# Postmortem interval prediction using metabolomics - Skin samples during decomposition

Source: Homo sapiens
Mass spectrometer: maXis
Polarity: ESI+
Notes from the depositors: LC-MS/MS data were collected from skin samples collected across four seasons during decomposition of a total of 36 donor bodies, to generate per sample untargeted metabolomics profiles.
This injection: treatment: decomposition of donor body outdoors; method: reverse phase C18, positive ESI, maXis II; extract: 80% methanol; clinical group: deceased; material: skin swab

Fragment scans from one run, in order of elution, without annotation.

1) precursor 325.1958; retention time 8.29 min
mz,intensity
325.1923,100
113.1383,15
323.3278,12
187.1495,11
225.1762,8
171.1114,7
151.1376,5

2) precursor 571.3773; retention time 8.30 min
mz,intensity
571.3725,100
569.4371,16
431.2180,14
337.1053,6
279.2327,5
305.0636,5
367.2337,5
107.0915,5
317.1629,5
432.2193,5
311.2841,4
365.1327,4
119.0869,4
272.1579,4

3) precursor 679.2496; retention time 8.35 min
mz,intensity
365.1320,100
337.1052,79
366.1409,38
677.4252,11
677.4892,9
377.2277,6
359.2056,6
425.2922,6
87.0460,6
338.1200,6
367.1482,5
255.1150,5
352.1710,5
147.1011,5

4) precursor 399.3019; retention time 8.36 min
mz,intensity
399.3012,100
397.1974,18
397.3430,11
283.2483,10
259.1471,9
204.1824,8
179.1571,8
263.2109,7
230.1622,7
245.1186,7
184.1731,6
291.1840,6
243.0511,6
379.3082,6

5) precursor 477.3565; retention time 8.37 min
mz,intensity
287.2679,100
97.1030,96
285.2784,91
411.3432,80
475.2906,80
101.0536,73
285.1515,70
147.1206,69
297.2370,69
95.0878,63
255.1760,63
191.1067,60
141.0239,57
267.1458,56

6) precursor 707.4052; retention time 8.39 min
mz,intensity
707.3979,100
337.1030,75
365.1357,68
338.1043,17
705.4722,11
366.1297,8
297.0198,7
205.0124,7
653.3641,7
175.1326,6
199.1501,6
338.0483,6
393.2990,6
317.0175,6

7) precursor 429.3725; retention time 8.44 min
mz,intensity
427.3581,100
411.3538,23
257.1952,21
168.0868,19
97.0689,18
177.1161,18
410.3408,18
315.2716,18
147.1215,18
427.2793,16
187.1381,16
183.1201,15
97.0441,15
388.7086,15

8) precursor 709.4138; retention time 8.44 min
mz,intensity
709.4123,100
365.1378,72
707.4006,70
337.1027,28
366.1358,17
707.5212,14
483.3522,11
675.5224,9
365.0756,9
651.3342,9
606.3231,8
351.2532,8
276.1919,7
413.2799,7

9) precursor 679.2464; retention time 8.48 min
mz,intensity
365.1375,100
337.1042,47
366.1350,26
338.1071,16
677.4715,7
677.4097,7
365.0723,6
381.2482,4
367.1429,4
327.2500,3
181.1554,3
336.9344,3
118.0889,3
413.1544,3

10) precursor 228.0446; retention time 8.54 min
mz,intensity
228.0458,100
93.0660,8
109.1037,6
210.1595,6
90.9302,6
127.1196,6
193.1089,5
149.0657,4
127.0961,2

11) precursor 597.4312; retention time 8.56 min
mz,intensity
423.3613,100
424.3676,41
597.4268,17
595.4590,12
327.2690,12
233.2189,11
409.3560,9
127.0815,9
183.1093,9
441.3204,9
425.3689,8
109.1028,8
221.9894,8
339.2653,8

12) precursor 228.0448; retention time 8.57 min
mz,intensity
228.0451,100
209.1527,13
85.0693,11
90.0651,10
210.0675,8
210.1591,7

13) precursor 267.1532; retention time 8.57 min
mz,intensity
267.1535,100
249.1426,11
138.0984,9
249.0500,9
250.1445,9
207.0577,5
163.0997,3

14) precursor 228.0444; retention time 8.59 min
mz,intensity
228.0448,100
127.1096,11
123.0786,9
165.1241,7
109.0961,7
209.1933,6
99.0479,6
210.1334,5
151.0480,5
191.1371,5

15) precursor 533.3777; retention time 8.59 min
mz,intensity
533.3770,100
531.3792,68
391.2305,17
293.1206,12
177.1233,12
261.1248,11
185.1148,10
249.0890,10
277.1377,10
531.2970,10
125.0751,9
531.2429,9
125.1312,8
233.0886,8

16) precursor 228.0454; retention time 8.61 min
mz,intensity
228.0432,100
209.1550,10
89.0759,10
129.0817,10
95.0868,7
211.0832,7
212.1008,6
99.0449,2

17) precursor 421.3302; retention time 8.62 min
mz,intensity
180.9862,100
173.1397,92
121.1059,85
295.2206,82
231.1812,73
206.2061,64
192.1595,62
201.1603,61
179.1905,60
367.1902,59
403.3879,59
194.0744,52
217.1493,51
107.0896,50

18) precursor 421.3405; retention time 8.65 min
mz,intensity
421.3370,100
217.1562,24
217.1288,9
237.0584,8
180.9797,7
203.1709,7
175.1469,6
367.1940,6
405.3478,6
239.1680,6
218.1522,5
119.0793,5
349.1915,5
419.3185,5

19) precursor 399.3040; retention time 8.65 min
mz,intensity
399.3031,100
255.2031,31
256.2014,19
397.3715,17
255.1794,14
383.3293,13
211.1545,12
273.1982,12
109.1026,11
111.0805,10
147.0441,9
177.1012,8
309.2764,7
147.0657,7

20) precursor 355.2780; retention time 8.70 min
mz,intensity
355.2733,100
205.1887,13
141.1654,12
213.1895,11
311.2231,11
200.1623,9
163.1326,9
184.1065,9
285.3020,9
199.1582,8
311.3008,7
351.7331,5
353.2561,5
217.0751,5

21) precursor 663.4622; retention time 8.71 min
mz,intensity
495.2716,100
551.3212,96
496.2726,72
327.0749,70
607.3972,67
439.1963,65
661.4633,49
384.1361,35
608.3897,30
661.4219,30
440.1964,26
552.3452,25
423.3667,24
552.3113,21

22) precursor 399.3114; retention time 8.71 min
mz,intensity
399.3055,100
111.0459,40
397.3026,34
129.0310,34
147.0654,32
129.0593,29
307.3162,29
97.0982,28
274.2170,27
222.9937,24
365.2821,24
255.2003,23
261.1546,23
255.2148,23

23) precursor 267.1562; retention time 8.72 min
mz,intensity
267.1555,100
105.0705,9
249.1473,9
163.0146,3

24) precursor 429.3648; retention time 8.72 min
mz,intensity
427.3504,100
393.3539,63
411.3504,62
215.1734,49
275.2148,41
206.1983,32
217.1283,31
207.1728,31
412.3638,31
119.0871,29
205.1918,25
111.1179,25
149.1152,25
409.3409,24

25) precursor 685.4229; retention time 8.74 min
mz,intensity
683.5146,100
682.5569,84
683.4370,56
496.2218,45
682.4940,44
233.0803,41
183.0713,39
424.3649,39
487.3412,36
261.1185,35
205.1014,33
384.3286,32
233.2017,32
381.2679,32

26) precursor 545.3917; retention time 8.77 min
mz,intensity
545.3917,100
405.2361,32
185.1157,22
265.0768,18
266.0917,8
337.1088,4
406.2444,4
489.3564,3
124.0874,3
543.4136,3
186.1246,2
407.2424,2
193.0148,2
233.0782,2

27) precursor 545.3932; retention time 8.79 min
mz,intensity
545.3876,100
405.2364,23
265.0815,22
266.0867,10
185.1193,6
337.1060,6
405.1899,6
406.2153,4
543.4070,3
89.0622,3
197.1516,3
195.1416,3
171.1337,3
543.3914,3

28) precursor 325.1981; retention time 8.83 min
mz,intensity
325.1968,100
265.2713,16
171.1248,16
323.1670,16
91.0547,15
233.8504,12

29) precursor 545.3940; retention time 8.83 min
mz,intensity
545.3952,100
337.1071,29
265.0803,26
405.2378,23
185.1003,10
406.2226,10
406.2546,10
338.1036,9
405.1830,8
513.4362,7
336.7952,6
349.8541,6
295.2305,6
234.1754,6

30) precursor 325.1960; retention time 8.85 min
mz,intensity
325.1950,100
291.1908,13

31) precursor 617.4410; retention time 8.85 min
mz,intensity
617.4412,100
615.4118,42
327.2561,37
599.4494,33
255.1996,20
335.1799,19
328.2554,19
129.0509,18
331.1498,16
333.1565,15
596.3755,14
335.2122,14
361.1926,13
291.1776,13

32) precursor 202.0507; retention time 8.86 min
mz,intensity
202.0485,100
163.1183,18
175.1250,15

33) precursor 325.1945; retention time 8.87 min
mz,intensity
325.1978,100
323.1979,15
197.1358,13
285.2751,12
229.1261,11
105.0195,10
211.0710,9
297.2133,9
173.9832,8
291.1446,8
201.1237,8
307.1715,8

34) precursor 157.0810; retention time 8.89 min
mz,intensity
157.0823,100
157.1389,71

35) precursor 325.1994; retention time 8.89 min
mz,intensity
293.2078,100
187.1257,64
190.8981,61
163.1394,49
180.0786,28

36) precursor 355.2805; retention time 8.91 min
mz,intensity
355.2773,100
255.1989,9
353.3288,9
222.0548,8
353.2671,7
197.1821,7
253.1590,7
337.2649,7
301.2294,5
208.0757,5

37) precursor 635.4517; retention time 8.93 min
mz,intensity
635.4523,100
211.0901,16
633.4686,11
617.4565,10
618.4614,7
633.3973,6
295.2134,6
317.2770,6
509.3263,5
117.0733,5
345.1346,5
617.5277,5
326.2769,5
137.1233,5

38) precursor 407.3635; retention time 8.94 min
mz,intensity
407.3613,100
203.1693,31
217.1974,17
161.1316,16
159.1091,12
313.1963,12
213.1585,11
255.1623,10
95.0446,10
284.2457,10
123.1183,10
117.0635,9
94.0406,9
119.0761,9

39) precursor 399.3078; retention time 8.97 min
mz,intensity
189.1547,100
397.3373,100
199.0771,79
283.2197,77
397.3005,74
382.3054,67
225.2589,65
363.1690,35

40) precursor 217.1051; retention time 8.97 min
mz,intensity
200.0830,100
123.0859,87
211.8704,41

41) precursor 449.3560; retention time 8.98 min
mz,intensity
449.3586,100
447.3513,10
135.1211,7
220.2021,5
253.1215,5
349.2581,5
275.1586,5
433.4135,5
373.2960,4
269.1545,4
369.2752,4
297.2871,3
243.2150,3
295.1699,2

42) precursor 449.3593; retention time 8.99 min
mz,intensity
449.3609,100
155.0746,11
183.0939,10
447.3714,9
244.2091,8
251.2286,8
147.1207,7
195.1032,7
227.1375,6
347.3018,6
446.3652,6
289.1541,6
255.1514,6
239.1198,6

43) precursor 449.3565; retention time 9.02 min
mz,intensity
449.3626,100
337.1057,14
408.1330,13
141.1595,12
245.2239,11
175.1697,11
179.1822,11
251.0610,9
433.3371,8
413.3607,8
255.1659,7
247.1355,7
447.2750,5
447.3152,4

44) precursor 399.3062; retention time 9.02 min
mz,intensity
399.3085,100
337.0279,19
397.3475,19
124.0782,19
227.1794,19
397.2993,15
188.1618,8
122.9235,6
381.3464,5
364.2220,4

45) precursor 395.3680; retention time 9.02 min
mz,intensity
337.1026,100
145.0864,72
133.1063,63
97.0983,59
187.1490,58
149.1342,55
147.1030,52
159.1152,50
185.1418,47
315.3060,47
248.2471,44
211.0238,42
378.2341,41
377.3092,40

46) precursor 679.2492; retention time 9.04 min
mz,intensity
365.1319,100
337.1061,58
366.1359,22
338.1047,11
677.4974,4
367.1482,3
339.1125,3
363.1801,2
366.0696,2
333.2643,2

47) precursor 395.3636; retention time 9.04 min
mz,intensity
395.3613,100
311.2678,19
329.2827,18
393.3087,17
125.1354,16
213.1622,16
147.0795,15
195.1131,15
81.0593,14
289.2928,14
134.1039,14
119.0889,13
173.1033,13
107.0884,13

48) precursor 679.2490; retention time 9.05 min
mz,intensity
365.1346,100
337.1045,58
366.1428,18
338.1075,14
337.0425,5
367.1332,5
366.0989,4
365.0204,4
379.2457,3
249.1478,2
366.0515,2
364.1432,2
256.9481,2

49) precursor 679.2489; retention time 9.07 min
mz,intensity
365.1340,100
337.1014,46
366.1354,23
338.1125,8
677.4572,4
339.1111,3
367.1294,3
677.4846,3

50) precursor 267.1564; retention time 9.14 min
mz,intensity
267.1531,100
251.0753,10
249.1033,9
250.2676,8
233.1868,8
188.8848,7
245.7487,7
265.1458,6
165.1371,3

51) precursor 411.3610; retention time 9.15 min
mz,intensity
409.3597,100
109.0631,96
133.1096,96
225.1660,90
165.1567,83
408.3033,67
207.1278,63
233.2449,59
299.2365,58
254.1975,55
203.1391,54
391.3214,53
409.3861,49
199.0893,47

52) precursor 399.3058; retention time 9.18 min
mz,intensity
399.3040,100
125.1234,18
115.0794,15
163.0773,14
397.3328,14
245.1416,13
199.0151,12
397.2841,12
299.1490,11
338.0751,11
338.1100,11
337.0884,9
209.1146,8
227.1633,4

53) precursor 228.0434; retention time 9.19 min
mz,intensity
228.0464,100
211.0935,9
210.0832,9
127.1120,9
105.0273,7
210.1538,7
175.1396,6
99.0839,6
127.0681,5

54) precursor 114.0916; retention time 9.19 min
mz,intensity
114.0906,100
114.0575,18

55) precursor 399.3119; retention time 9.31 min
mz,intensity
397.3149,100
163.0762,98
173.0781,64
379.0199,61
397.3552,53
397.1757,51
299.1337,48
341.2917,48
149.0603,31

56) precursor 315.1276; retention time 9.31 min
mz,intensity
149.0602,100
150.0622,15
149.0964,6
299.2590,6

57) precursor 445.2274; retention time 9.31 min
mz,intensity
445.2300,100
443.3325,32
443.3034,20
233.0594,12
345.1603,9
221.1176,9
316.0969,8
442.3747,8
389.1768,7
251.1214,7
359.2302,7
402.2991,7
260.0424,6
243.0774,6

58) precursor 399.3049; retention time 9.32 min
mz,intensity
399.3078,100
261.1089,13
149.0622,9
341.2071,8
285.1552,7
205.1918,7
357.1563,7
103.0700,6
397.3830,6
337.0787,5
260.0781,5
397.3516,5
396.9868,4
152.8077,3

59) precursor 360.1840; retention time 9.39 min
mz,intensity
163.0760,100
164.0769,21
119.0471,7
358.2029,7
207.1074,5
343.1559,5
125.0002,5
161.1180,3
120.9953,2

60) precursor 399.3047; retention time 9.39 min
mz,intensity
399.3013,100
397.3473,22
397.2358,14
397.3146,12
397.2751,12
173.0670,11
397.4244,11
189.1566,10
163.0556,9
163.0765,9
275.0312,7
178.1433,7
353.1652,7
397.2028,7

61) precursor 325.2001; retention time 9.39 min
mz,intensity
325.1970,100
191.1106,10
136.9918,7
309.2177,6
323.1537,5
209.1548,5

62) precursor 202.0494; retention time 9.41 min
mz,intensity
202.0524,100
142.0238,8

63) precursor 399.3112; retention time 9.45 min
mz,intensity
399.3092,100
397.3474,33
213.1314,16
397.1558,13
161.0963,13
338.1098,13
211.1373,11
231.0759,11
397.3021,8
299.1386,5

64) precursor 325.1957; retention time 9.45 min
mz,intensity
267.1617,100
182.9972,79
238.8724,67
169.1060,65
270.0962,38

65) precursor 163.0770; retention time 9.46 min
mz,intensity
163.0793,100
105.0303,28

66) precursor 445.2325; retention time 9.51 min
mz,intensity
445.2388,100
443.3236,29
179.0722,20
167.0360,14
383.0124,11
261.1211,11
259.0298,10
233.0751,10
259.0106,10
428.2550,10
221.1624,9
207.0297,8
231.0270,8
333.0720,8

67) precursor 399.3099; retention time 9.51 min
mz,intensity
399.3040,100
193.0892,8
397.3276,6
93.0105,3

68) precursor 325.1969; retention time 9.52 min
mz,intensity
323.1956,100
209.1513,85
207.1453,41
261.8946,39
323.1314,20

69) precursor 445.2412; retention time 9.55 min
mz,intensity
443.3365,100
443.2828,43
179.0700,31
233.0760,31
173.1172,28
132.1074,27
409.3237,25
425.2990,25
345.1947,23
161.0409,22
177.1026,22
164.0835,22
138.0275,22
234.0909,21

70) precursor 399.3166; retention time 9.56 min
mz,intensity
149.1228,100
109.0690,68
199.1424,52
337.1081,42
397.1672,37
185.1208,34
337.0716,34
381.2741,34
339.0685,31
371.3415,30
338.2802,29
197.1316,28
381.3412,27
397.3291,23

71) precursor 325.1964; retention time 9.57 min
mz,intensity
211.1267,100
215.8961,70
279.1566,51
323.1895,49
183.7923,25
263.8567,23
178.1231,15

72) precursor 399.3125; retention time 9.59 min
mz,intensity
399.3165,100
299.1637,23
397.3793,21
231.1028,19
97.0636,18
338.1135,17
397.3083,15
163.0839,13
199.1565,13
260.2094,13
213.1487,13
174.1227,12
163.0612,11
227.1607,11

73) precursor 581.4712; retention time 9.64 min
mz,intensity
581.4797,100
579.4919,8
267.1599,7
566.9037,7
578.4906,6
579.5339,5
323.2580,5
269.2629,4
319.2643,4
172.0777,4
564.4454,4
267.1153,4
93.0632,4
173.0806,4

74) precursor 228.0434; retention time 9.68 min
mz,intensity
228.0428,100
209.1545,10
210.1586,9
127.1083,6
211.1029,5
158.1419,5
149.1291,5
169.1184,4
173.1324,4
167.0990,3

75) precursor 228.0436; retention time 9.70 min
mz,intensity
228.0452,100
209.1615,10
99.0830,9
90.9801,9
109.1026,6
193.1145,6
167.1437,4
211.1042,2
191.1473,2

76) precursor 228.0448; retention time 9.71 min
mz,intensity
209.1536,100
97.0958,99
126.0183,78
127.1102,71
153.0413,57

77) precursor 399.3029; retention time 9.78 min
mz,intensity
399.3028,100
257.0833,12
341.2210,11
397.0176,9
299.1496,9
187.0099,6
339.1040,6
383.2931,6
337.1074,5
140.0632,2

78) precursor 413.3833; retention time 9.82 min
mz,intensity
413.3783,100
97.0637,13
411.3445,9
80.9470,9
96.9246,9
203.1064,8
200.1488,8
97.0446,8
109.0651,8
164.1564,8
177.1702,8
185.1327,8
346.2165,8
283.1527,7

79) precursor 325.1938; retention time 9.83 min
mz,intensity
325.1981,100
193.0676,26
279.9113,20
170.8660,18
267.1417,12
323.1825,11
175.0006,9
290.2272,8

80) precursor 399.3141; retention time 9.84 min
mz,intensity
399.3099,100
118.0907,12
177.0636,10
339.3121,9
299.1666,7
337.0781,5
331.1044,4

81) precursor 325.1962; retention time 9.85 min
mz,intensity
325.1953,100
307.1954,17
279.9783,14
217.0895,14
305.2270,14
323.1195,13
249.1354,6

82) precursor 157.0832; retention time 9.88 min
mz,intensity
157.0856,100
156.0799,15

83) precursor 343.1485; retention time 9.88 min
mz,intensity
163.0757,100
341.2592,20
164.0663,19
105.0360,15
233.1191,13
323.2666,12
190.9973,12
321.0377,12

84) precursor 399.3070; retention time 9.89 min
mz,intensity
399.3094,100
243.2081,15
397.1615,13
337.0950,13
184.8734,12
123.1071,12
260.1536,11
285.1879,11
397.2191,10
275.1539,9
397.2778,9
381.2975,9
279.1057,8
338.1196,8

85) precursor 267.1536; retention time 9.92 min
mz,intensity
250.1560,100
151.0815,94
231.0973,84
265.1416,84
249.1166,75
231.0582,67
140.9753,65

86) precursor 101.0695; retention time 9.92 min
mz,intensity
101.0699,100
84.9909,14

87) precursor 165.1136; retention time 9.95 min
mz,intensity
165.1113,100
124.0858,23
149.0546,14
118.9653,9
125.0784,8
83.0610,7
148.0833,6

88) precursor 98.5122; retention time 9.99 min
mz,intensity
87.0066,100
79.0238,97
90.9523,74
96.0042,58
97.0086,57

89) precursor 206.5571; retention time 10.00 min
mz,intensity
105.0346,100
143.9960,32
185.0141,22
102.9674,19
106.9492,18
125.9687,16
160.9915,16
159.9687,16
125.9493,15
182.9704,15
171.9565,13
195.0086,13
105.0085,11
125.9864,11
